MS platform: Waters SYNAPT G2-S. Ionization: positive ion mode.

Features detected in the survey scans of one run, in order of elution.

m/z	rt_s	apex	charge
209.154	132	1.3e3	-
164.071	137	3.1e3	-
187.110	140	2.4e3	-
193.085	140	2.1e3	-
313.161	140	1.6e3	-
217.123	140	1.4e3	-
423.125	145	3.1e3	-
353.157	145	3.0e3	-
245.079	145	2.7e3	-
353.084	145	2.5e3	-
161.060	145	2.2e3	-
191.143	145	2.2e3	-
453.137	145	1.9e3	-
157.102	145	1.6e3	-
163.112	145	1.2e3	-
331.136	149	2.5e3	-
415.157	149	2.4e3	-
251.090	149	1.8e3	-
417.173	149	1.7e3	-
177.091	149	1.7e3	-
283.152	149	1.5e3	-
123.117	149	1.3e3	-
293.136	152	2.9e3	-
109.065	152	2.6e3	-
453.173	152	2.5e3	-
172.976	152	2.2e3	-
297.130	152	1.8e3	-
487.214	152	1.8e3	-
195.100	152	1.6e3	-
457.168	152	1.4e3	-
445.168	157	2.6e3	-
267.157	157	2.3e3	-
355.171	157	2.0e3	-
280.117	157	1.8e3	-
161.133	157	1.3e3	-
141.018	157	1.2e3	-
385.183	157	8.5e2	-
234.083	161	2.7e3	-
159.117	161	2.1e3	-
173.096	161	1.7e3	-
238.107	161	1.4e3	-
383.168	161	1.0e3	-
219.101	161	8.7e2	-
337.162	166	1.8e3	-
235.095	169	2.7e3	-
279.093	169	1.7e3	-
123.044	169	1.5e3	-
459.184	169	6.8e2	-
325.162	174	2.5e3	-
357.152	174	2.4e3	-
281.137	174	2.1e3	-
263.126	174	2.0e3	-
111.081	174	1.7e3	-
219.174	174	1.3e3	-
485.196	174	1.0e3	-
251.163	174	9.0e2	-
230.079	178	2.5e3	-
275.128	178	2.4e3	-
253.142	178	2.4e3	-
307.151	178	1.6e3	-
323.146	178	1.6e3	-
439.123	178	1.3e3	-
352.211	178	1.2e3	-
331.134	181	2.2e3	-
134.060	181	2.0e3	-
288.128	181	1.1e3	-
339.178	181	1.0e3	-
349.124	181	9.2e2	-
219.062	181	8.4e2	-
326.195	186	3.1e3	-
374.253	186	2.4e3	-
217.084	186	1.7e3	-
313.113	186	1.7e3	-
443.126	186	1.6e3	-
408.132	186	1.1e3	-
327.106	190	2.5e3	-
243.121	190	2.1e3	-
219.138	190	1.7e3	-
240.065	190	1.6e3	-
123.117	190	1.2e3	-
223.065	190	1.1e3	-
132.081	190	1.0e3	-
207.032	190	8.9e2	-
389.121	190	6.1e2	-
448.254	194	2.4e3	-
431.186	194	1.9e3	-
207.068	194	1.8e3	-
495.181	194	8.3e2	-
357.187	194	8.3e2	-
416.074	194	8.0e2	-
233.154	198	2.9e3	-
175.148	198	2.8e3	-
295.096	198	2.2e3	-
293.173	198	2.1e3	-
273.167	198	2.0e3	-
277.106	198	1.2e3	-
232.100	198	8.8e2	-
297.075	198	7.6e2	-
203.070	203	3.2e3	-
371.167	203	2.4e3	-
177.164	203	1.7e3	-
265.143	206	1.9e3	-
447.197	206	1.9e3	-
229.142	206	1.3e3	-
235.028	206	1.0e3	-
379.100	210	1.5e3	-
244.097	210	1.2e3	-
149.060	210	1.2e3	-
308.152	210	5.2e2	-
407.167	214	3.1e3	-
401.141	214	2.7e3	-
231.100	214	2.4e3	-
261.109	214	1.9e3	-
203.108	214	1.5e3	-
144.992	214	9.1e2	-
229.081	218	2.7e3	-
405.113	218	2.7e3	-
355.135	218	1.5e3	-
505.126	218	1.4e3	-
211.061	218	1.1e3	-
152.986	218	9.8e2	-
469.162	218	8.0e2	-
291.159	218	6.3e2	-
414.269	218	5.5e2	-
483.182	218	4.9e2	-
253.141	223	3.2e3	-
137.060	223	3.1e3	-
451.150	223	2.7e3	-
273.112	223	2.6e3	-
421.110	223	1.9e3	-
321.167	223	1.1e3	-
339.178	223	5.5e2	-
263.089	226	3.0e3	-
199.180	226	2.2e3	-
271.152	226	2.1e3	-
241.069	226	1.9e3	-
231.136	226	1.8e3	-
313.162	226	1.8e3	-
147.080	226	7.3e2	-
109.065	226	7.0e2	-
325.128	226	6.5e2	-
443.155	231	2.2e3	-
277.142	231	1.5e3	-
136.931	231	1.3e3	-
165.128	231	9.5e2	-
335.147	231	8.8e2	-
214.987	231	7.4e2	-
524.255	231	7.3e2	-
373.184	231	5.0e2	-
471.183	235	3.1e3	-
126.971	235	1.2e3	-
424.130	235	7.9e2	-
301.077	235	7.2e2	-
318.227	238	2.8e3	-
180.103	238	1.5e3	-
125.986	238	1.1e3	-
523.253	238	1.1e3	-
505.241	238	9.7e2	-
194.118	238	9.2e2	-
271.205	238	7.4e2	-
457.203	243	2.9e3	-
525.127	243	2.7e3	-
287.090	243	2.5e3	-
221.115	243	2.4e3	-
140.069	243	2.0e3	-
455.189	243	1.7e3	-
281.070	243	1.2e3	-
263.127	243	1.2e3	-
175.148	243	9.1e2	-
319.151	243	5.8e2	-
124.991	243	5.1e2	-
237.110	246	1.9e3	-
159.117	251	3.2e3	-
145.102	251	3.0e3	-
202.068	251	2.9e3	-
147.117	251	2.9e3	-
143.086	251	2.8e3	-
205.122	251	2.8e3	-
159.030	251	2.4e3	-
132.081	251	2.3e3	-
337.162	251	2.2e3	-
128.062	251	2.2e3	-
145.015	251	1.9e3	-
109.101	251	1.8e3	-
189.127	251	1.7e3	-
157.101	251	1.7e3	-
235.095	251	1.5e3	-
181.123	251	1.3e3	-
173.097	251	1.2e3	-
151.112	251	1.2e3	-
207.138	251	1.2e3	-
141.070	251	1.1e3	-
171.117	251	9.8e2	-
115.039	251	9.0e2	-
203.144	251	8.8e2	-
179.066	251	6.5e2	-
460.103	255	3.0e3	-
293.172	255	2.9e3	-
221.078	255	2.5e3	-
177.127	255	2.1e3	-
370.222	255	2.0e3	-
385.117	255	1.7e3	-
289.106	255	8.3e2	-
182.058	255	7.1e2	-
261.131	255	4.8e2	-
233.154	260	2.6e3	-
545.183	260	2.1e3	-
142.967	260	6.4e2	-
241.072	263	2.3e3	-
163.076	263	2.2e3	-
292.076	263	2.0e3	-
284.071	263	1.9e3	-
387.163	263	1.9e3	-
382.071	263	1.7e3	-
175.112	263	1.6e3	-
232.997	263	1.6e3	-
415.145	263	1.6e3	-
405.085	263	1.5e3	-
285.185	263	1.3e3	-
217.122	263	1.2e3	-
459.121	263	1.1e3	-
266.060	263	9.8e2	-
291.158	263	9.3e2	-
407.108	263	9.1e2	-
196.976	263	8.1e2	-
110.976	263	7.1e2	-
308.152	271	1.6e3	-
123.117	271	7.6e2	-
487.237	271	2.7e2	-
147.080	275	2.0e3	-
274.112	275	1.1e3	-
158.962	275	9.2e2	-
209.939	275	9.1e2	-
425.181	275	3.7e2	-
193.917	275	3.3e2	-
165.091	280	1.7e3	-
281.173	280	1.5e3	-
112.956	280	1.3e3	-
303.197	280	1.2e3	-
115.965	280	1.1e3	-
338.139	280	8.8e2	-
188.938	280	3.1e2	-
239.061	283	1.1e3	-
465.174	283	9.1e2	-
411.195	283	8.6e2	-
199.181	283	3.0e2	-
309.187	288	2.7e3	-
427.157	288	1.6e3	-
286.921	288	7.7e2	-
207.986	288	4.3e2	-
295.165	288	4.2e2	-
287.918	288	3.5e2	-
471.220	291	3.1e3	-
153.019	291	3.1e3	-
532.028	291	3.1e3	-
383.132	291	2.1e3	-
523.082	291	1.9e3	-
467.187	291	1.9e3	-
197.081	291	1.7e3	-
370.223	291	1.5e3	-
275.166	291	1.3e3	-
102.013	291	9.1e2	-
152.986	291	6.8e2	-
437.212	291	5.3e2	-
289.103	295	2.6e3	-
298.051	295	2.4e3	-
180.102	295	2.3e3	-
191.107	295	1.8e3	-
149.096	295	1.6e3	-
207.101	295	1.6e3	-
471.155	295	1.0e3	-
316.212	295	8.5e2	-
311.084	295	6.8e2	-
114.971	295	5.8e2	-
411.235	295	4.7e2	-
237.937	295	3.8e2	-
124.957	295	3.7e2	-
110.009	295	3.2e2	-
261.131	295	2.9e2	-
282.221	295	2.6e2	-
297.166	300	2.3e3	-
130.967	300	1.3e3	-
305.174	300	5.1e2	-
261.112	300	4.3e2	-
196.913	300	4.0e2	-
407.131	303	2.6e3	1
217.159	303	1.6e3	-
245.895	303	1.5e3	-
167.917	303	1.3e3	-
144.992	303	1.1e3	-
236.939	303	9.3e2	-
214.918	303	8.2e2	-
138.964	303	7.3e2	-
179.990	303	5.7e2	-
184.886	303	4.0e2	-
116.951	303	3.7e2	-
111.969	303	3.3e2	-
101.940	303	3.0e2	-
250.900	308	1.3e3	-
410.149	308	8.8e2	-
159.957	308	7.7e2	-
221.078	308	5.0e2	-
270.906	308	4.0e2	-
290.859	308	3.8e2	-
287.917	308	3.7e2	-
234.082	308	3.6e2	-
216.941	308	2.9e2	-
297.168	311	3.1e3	-
321.063	311	1.2e3	-
141.959	311	8.8e2	-
288.217	311	8.6e2	-
191.071	311	7.4e2	-
277.108	311	4.2e2	-
223.095	316	3.0e3	-
239.060	316	2.5e3	-
217.084	316	2.4e3	-
133.065	316	2.4e3	-
263.107	316	2.3e3	-
107.049	316	8.1e2	-
149.060	316	7.3e2	-
195.069	316	5.4e2	-
358.128	316	5.2e2	-
210.034	316	4.6e2	-
255.157	316	4.6e2	-
179.065	316	4.0e2	-
221.047	316	2.8e2	-
401.178	320	2.4e3	-
195.102	320	1.8e3	-
113.986	320	1.2e3	-
163.076	320	1.1e3	-
209.050	320	1.0e3	-
295.188	320	8.5e2	-
225.147	320	7.3e2	-
181.933	320	7.0e2	-
331.209	320	5.6e2	-
431.129	320	4.5e2	-
208.944	323	1.6e3	-
191.941	323	1.5e3	-
231.138	323	1.3e3	-
291.121	323	1.1e3	-
150.915	323	4.6e2	-
103.956	323	3.5e2	-
227.885	323	3.0e2	-
247.097	328	3.1e3	-
447.164	328	1.3e3	-
151.923	328	1.2e3	-
218.928	328	1.1e3	-
192.948	328	9.1e2	-
117.935	328	7.8e2	-
138.990	328	4.4e2	-
425.142	331	2.6e3	-
373.148	331	2.3e3	-
269.911	331	8.6e2	-
309.937	331	6.9e2	-
391.132	331	5.5e2	-
131.951	331	5.2e2	-
187.126	331	2.9e2	-
125.097	340	1.8e3	-
345.188	340	1.5e3	-
126.972	340	9.4e2	-
335.146	340	9.2e2	-
197.081	340	9.1e2	-
429.167	340	6.8e2	-
487.238	340	6.2e2	-
116.976	340	5.2e2	-
117.960	340	4.5e2	-
231.100	344	2.5e3	-
149.060	344	1.7e3	-
221.117	344	1.7e3	-
289.104	344	1.5e3	-
223.133	344	1.3e3	-
309.131	348	1.6e3	-
239.128	348	1.2e3	-
141.983	348	8.1e2	-
217.159	351	3.0e3	-
509.272	351	2.8e3	-
423.163	351	2.5e3	-
155.086	351	2.1e3	-
236.170	351	1.8e3	-
151.076	356	2.8e3	-
187.112	356	2.6e3	-
217.122	356	2.4e3	-
469.171	356	2.2e3	-
205.122	356	1.4e3	-
449.142	356	1.2e3	-
196.976	356	1.1e3	-
105.070	360	3.0e3	-
221.154	360	2.8e3	-
367.209	360	1.8e3	-
209.116	360	1.8e3	-
141.019	360	8.8e2	-
152.986	360	6.9e2	-
121.065	365	3.1e3	-
133.064	365	1.7e3	-
501.211	365	1.1e3	-
219.138	368	2.9e3	-
273.147	368	2.4e3	-
128.062	368	2.1e3	-
472.157	368	1.1e3	-
159.117	373	3.2e3	-
